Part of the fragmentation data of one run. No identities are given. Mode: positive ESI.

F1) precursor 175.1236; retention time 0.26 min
{"mz": [88.081,97.084,98.066,112.094,115.093,116.077,118.093,130.103,158.096,175.124],
 "i": [4,4,8,7,4,45,10,43,13,100]}

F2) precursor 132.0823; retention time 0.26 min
{"mz": [86.078,87.062,87.086,90.062,91.064,102.097,114.074,115.055,132.082],
 "i": [2,14,7,85,2,4,3,4,100]}

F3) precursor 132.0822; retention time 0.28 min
{"mz": [86.103,87.062,87.087,90.062,91.062,102.097,114.072,115.056,132.082],
 "i": [7,13,7,89,2,5,6,3,100]}

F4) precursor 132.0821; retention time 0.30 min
{"mz": [86.104,87.063,87.085,90.062,91.064,102.098,114.071,115.057,132.082],
 "i": [22,16,5,100,3,7,8,3,100]}

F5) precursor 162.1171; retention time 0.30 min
{"mz": [84.052,85.035,100.084,102.072,102.099,103.009,103.045,103.101,104.018,162.117],
 "i": [5,47,2,2,27,3,48,2,2,100]}

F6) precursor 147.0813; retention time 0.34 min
{"mz": [84.051,84.088,85.036,85.053,102.061,130.056,130.090],
 "i": [100,30,3,3,3,16,2]}

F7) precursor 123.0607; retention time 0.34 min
{"mz": [78.043,80.057,81.058,94.053,96.050,106.035,123.061],
 "i": [8,72,3,2,17,5,100]}

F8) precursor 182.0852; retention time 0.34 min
{"mz": [86.102,91.060,95.055,98.991,119.055,123.050,136.080,137.085,147.045,165.061],
 "i": [17,100,71,21,49,82,75,19,20,21]}

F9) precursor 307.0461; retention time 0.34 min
{"mz": [76.029,84.051,116.020,116.076,130.054,136.080,142.036,162.028,179.049,307.044],
 "i": [63,100,16,17,18,25,23,20,18,24]}

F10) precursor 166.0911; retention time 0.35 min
{"mz": [79.062,91.061,93.077,95.056,103.061,104.063,105.052,107.056,120.086,121.089],
 "i": [7,10,10,6,50,6,5,4,100,10]}

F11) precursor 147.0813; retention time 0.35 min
{"mz": [84.052,84.088,87.053,102.061,130.055],
 "i": [100,22,3,7,16]}

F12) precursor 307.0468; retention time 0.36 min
{"mz": [76.029,80.055,84.051,85.051,91.061,103.060,116.021,136.081,142.040,175.008],
 "i": [53,15,100,11,16,10,15,11,23,11]}

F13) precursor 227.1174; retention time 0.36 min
{"mz": [83.068,84.050,93.050,96.085,103.062,110.077,120.087,122.076,127.037,142.090],
 "i": [14,18,11,9,9,100,41,16,19,21]}

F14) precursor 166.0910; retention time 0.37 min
{"mz": [79.062,91.060,93.076,95.056,103.060,104.063,105.050,107.056,120.087,121.089],
 "i": [7,3,6,3,47,4,10,3,100,10]}

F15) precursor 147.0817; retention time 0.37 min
{"mz": [84.051,84.087,85.037,102.060,130.056,130.094],
 "i": [100,20,7,4,25,2]}

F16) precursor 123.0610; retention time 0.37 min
{"mz": [78.041,80.057,81.061,95.056,96.051,123.061],
 "i": [9,59,2,2,16,100]}

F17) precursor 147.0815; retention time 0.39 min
{"mz": [84.052,84.088,85.054,102.062,103.064,130.056],
 "i": [100,11,5,6,2,13]}

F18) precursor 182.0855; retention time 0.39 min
{"mz": [91.061,95.056,105.051,107.055,118.068,119.056,123.050,136.081,147.051,165.058],
 "i": [100,30,14,8,7,32,32,75,10,12]}

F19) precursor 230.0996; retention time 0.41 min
{"mz": [84.966,85.038,86.102,118.091,124.082,127.038,142.092,154.948,190.970,230.099],
 "i": [23,47,23,67,20,100,81,35,25,21]}

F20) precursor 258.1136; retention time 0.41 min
{"mz": [84.052,86.103,104.111,118.092,125.006,130.055,132.087,132.107,154.948,158.019],
 "i": [99,100,15,14,15,42,10,21,11,9]}

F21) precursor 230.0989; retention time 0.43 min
{"mz": [74.962,83.064,84.053,86.103,90.954,118.092,127.037,142.092,155.980,176.980],
 "i": [22,20,23,26,37,50,100,47,22,20]}

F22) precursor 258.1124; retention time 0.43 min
{"mz": [84.051,84.087,86.103,98.993,104.112,125.006,130.055,132.107,140.008,174.991],
 "i": [100,9,74,15,9,15,38,20,7,6]}

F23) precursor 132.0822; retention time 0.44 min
{"mz": [85.054,86.077,86.104,87.062,87.086,87.106,90.062,114.071,115.057,132.082],
 "i": [6,3,100,3,4,2,56,3,2,47]}

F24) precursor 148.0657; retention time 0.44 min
{"mz": [84.052,84.088,85.034,85.054,91.062,100.036,102.063,103.060,130.054,133.042],
 "i": [100,16,5,5,4,2,3,2,15,2]}

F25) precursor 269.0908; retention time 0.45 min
{"mz": [93.052,110.041,119.041,121.045,122.048,136.934,137.051,138.054,139.056,190.968],
 "i": [5,6,8,11,4,4,100,7,16,3]}

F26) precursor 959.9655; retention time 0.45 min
{"mz": [159.030,174.902,175.005,175.119,274.053,491.826,807.997,922.003,957.998,959.961],
 "i": [24,20,17,31,19,23,23,37,37,100]}

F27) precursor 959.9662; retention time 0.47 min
{"mz": [116.080,136.056,156.087,175.122,307.043,321.931,602.904,922.016,958.027,959.975],
 "i": [16,24,15,41,15,19,13,33,13,100]}

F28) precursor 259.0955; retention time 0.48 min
{"mz": [84.052,85.055,86.104,125.006,130.056,132.104,140.008,158.015,176.027,184.081],
 "i": [100,4,46,3,49,8,4,4,6,3]}

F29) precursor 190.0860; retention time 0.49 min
{"mz": [84.051,84.966,85.055,86.106,98.991,121.998,125.009,130.054,174.991,176.980],
 "i": [100,12,6,24,7,7,8,41,8,8]}

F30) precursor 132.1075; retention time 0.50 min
{"mz": [84.053,85.054,86.104,87.063,87.107,90.062],
 "i": [2,6,100,7,4,34]}

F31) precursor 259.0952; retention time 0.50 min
{"mz": [84.052,85.033,86.103,87.105,125.006,130.056,131.058,132.108,140.005,158.017],
 "i": [100,5,78,4,7,58,8,24,5,8]}

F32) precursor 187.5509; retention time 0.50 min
{"mz": [84.051,84.087,97.973,102.062,109.039,118.073,130.054,158.015,170.971,177.994],
 "i": [100,24,14,13,16,16,35,15,12,13]}

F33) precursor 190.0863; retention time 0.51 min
{"mz": [84.051,84.966,97.015,130.055,154.946,158.015,160.990,167.962,174.981,176.028],
 "i": [100,25,8,57,8,18,13,9,12,9]}

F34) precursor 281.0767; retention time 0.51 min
{"mz": [84.052,110.040,135.034,136.937,152.037,152.061,153.046,172.955,188.928,206.935],
 "i": [38,32,44,35,45,82,100,27,34,32]}

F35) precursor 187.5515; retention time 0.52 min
{"mz": [84.051,84.088,84.965,86.105,90.955,128.949,130.055,149.995,176.024,181.955],
 "i": [100,11,18,13,18,12,47,13,25,17]}

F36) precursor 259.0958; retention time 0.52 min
{"mz": [84.051,85.055,86.103,98.991,130.055,132.083,132.108,140.009,176.027,213.953],
 "i": [100,6,73,8,42,4,20,6,6,3]}

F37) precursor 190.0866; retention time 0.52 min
{"mz": [84.052,84.087,84.966,85.054,86.102,102.977,121.033,130.056,158.017,176.027],
 "i": [100,16,44,10,22,10,12,33,20,9]}

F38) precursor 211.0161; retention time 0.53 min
{"mz": [84.053,84.966,136.939,137.050,140.005,158.016,181.975,188.927,190.964,194.993],
 "i": [81,100,22,23,33,47,23,20,35,21]}

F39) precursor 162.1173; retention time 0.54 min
{"mz": [74.985,84.085,85.036,102.063,102.101,103.047,115.003,116.980,134.974,162.117],
 "i": [13,11,43,17,27,26,12,17,13,100]}

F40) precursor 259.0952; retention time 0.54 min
{"mz": [84.051,84.089,86.104,130.055,132.106,137.039,140.010,190.966,204.023,215.145],
 "i": [100,12,96,59,20,7,8,11,8,7]}

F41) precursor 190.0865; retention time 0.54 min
{"mz": [84.052,84.966,86.104,92.014,93.019,130.040,130.052,140.005,150.989,158.016],
 "i": [100,15,22,7,8,17,18,22,7,11]}

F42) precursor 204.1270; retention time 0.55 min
{"mz": [76.047,85.036,115.060,118.078,133.014,143.078,146.066,156.978,158.130,174.990],
 "i": [8,100,11,9,8,8,40,8,9,15]}

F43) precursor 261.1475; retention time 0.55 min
{"mz": [84.052,84.967,86.103,87.106,130.054,132.108,140.007,176.026,190.967,236.948],
 "i": [24,13,100,8,15,16,6,9,6,6]}

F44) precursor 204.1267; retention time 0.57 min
{"mz": [84.052,84.088,85.036,118.071,143.076,144.086,158.016,172.954,174.987,204.129],
 "i": [21,34,100,38,33,28,22,20,26,30]}

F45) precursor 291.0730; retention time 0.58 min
{"mz": [116.990,120.087,139.057,159.032,163.969,172.954,199.969,243.998,253.201,291.073],
 "i": [20,100,17,86,17,19,18,21,17,19]}

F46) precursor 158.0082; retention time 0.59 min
{"mz": [79.004,84.965,90.952,97.015,103.061,106.999,114.002,125.009,133.984,142.991],
 "i": [24,10,12,30,8,20,14,26,52,100]}

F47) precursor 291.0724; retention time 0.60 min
{"mz": [84.084,84.965,118.028,136.937,140.011,159.000,159.033,190.967,199.991,291.077],
 "i": [18,21,18,27,28,18,100,21,29,20]}

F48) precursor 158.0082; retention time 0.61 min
{"mz": [79.005,97.014,104.001,106.999,125.008,133.986,134.948,142.989,143.986,152.960],
 "i": [32,40,38,33,35,54,25,100,26,29]}

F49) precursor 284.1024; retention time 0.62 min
{"mz": [84.050,109.048,110.040,128.047,135.037,152.062,153.046,172.956,190.972,222.002],
 "i": [7,4,13,6,11,100,19,5,3,4]}

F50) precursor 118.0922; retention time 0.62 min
{"mz": [76.935,78.990,91.061,94.999,97.006,103.061,104.002,105.052,113.006,118.092],
 "i": [7,11,16,24,21,100,69,14,6,47]}

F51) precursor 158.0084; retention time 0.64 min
{"mz": [79.005,90.955,97.016,104.004,106.999,113.970,124.981,125.011,133.986,142.988],
 "i": [31,23,19,24,21,19,24,18,63,100]}

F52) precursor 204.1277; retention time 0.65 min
{"mz": [115.062,118.071,119.075,143.079,144.086,146.066,158.983,174.995,184.976,188.076],
 "i": [19,100,29,58,16,92,16,18,25,25]}

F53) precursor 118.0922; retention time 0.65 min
{"mz": [76.987,78.993,79.026,85.992,94.996,103.061,104.002,105.048,113.006,118.092],
 "i": [11,9,12,9,21,63,82,13,20,100]}

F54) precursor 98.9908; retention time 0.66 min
{"mz": [80.981,97.005,98.990],
 "i": [16,6,100]}

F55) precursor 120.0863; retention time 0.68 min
{"mz": [78.992,84.965,91.060,93.080,95.058,97.001,103.061,105.050,118.070,120.086],
 "i": [7,6,20,4,7,15,100,13,7,83]}

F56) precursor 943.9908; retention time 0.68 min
{"mz": [137.053,138.061,159.033,240.977,291.079,296.884,426.960,594.312,637.925,943.995],
 "i": [12,4,13,4,5,4,6,5,4,100]}

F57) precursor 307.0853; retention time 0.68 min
{"mz": [76.028,80.056,84.052,130.053,174.048,177.035,185.042,231.047,234.949,263.906],
 "i": [31,21,100,24,20,17,24,29,18,69]}

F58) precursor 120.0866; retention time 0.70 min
{"mz": [77.046,78.991,80.055,91.061,93.078,95.057,97.002,103.060,105.051,120.086],
 "i": [7,7,8,30,17,11,11,93,14,100]}

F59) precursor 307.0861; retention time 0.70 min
{"mz": [76.028,84.052,84.089,138.058,154.946,231.053,245.895,263.906,265.907,281.918],
 "i": [17,100,13,13,13,10,18,65,26,14]}

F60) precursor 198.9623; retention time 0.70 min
{"mz": [84.048,84.967,97.001,102.977,132.965,154.947,170.968,174.978,176.981,194.994],
 "i": [30,46,24,15,25,21,15,100,74,34]}

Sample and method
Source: Mus musculus
MS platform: impact
Preparation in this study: Tissue homogenized in 50% methanol (aqueous) then 3:1 dichloromethane:methanol (organic); UHPLC C8 column, water/acetonitrile with 0.1% formic acid; Bruker Maxis Impact HD QTOF, positive mode, data-dependent MS/MS.
Run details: material: ear tissue, lesion site or matched center; treatment: uninfected control; time: 8 weeks post-infection; extract: aqueous (50% methanol)
Study: Leishmania major ear infection Apr 2017
Tags: cutaneous leishmaniasis, ear
MassIVE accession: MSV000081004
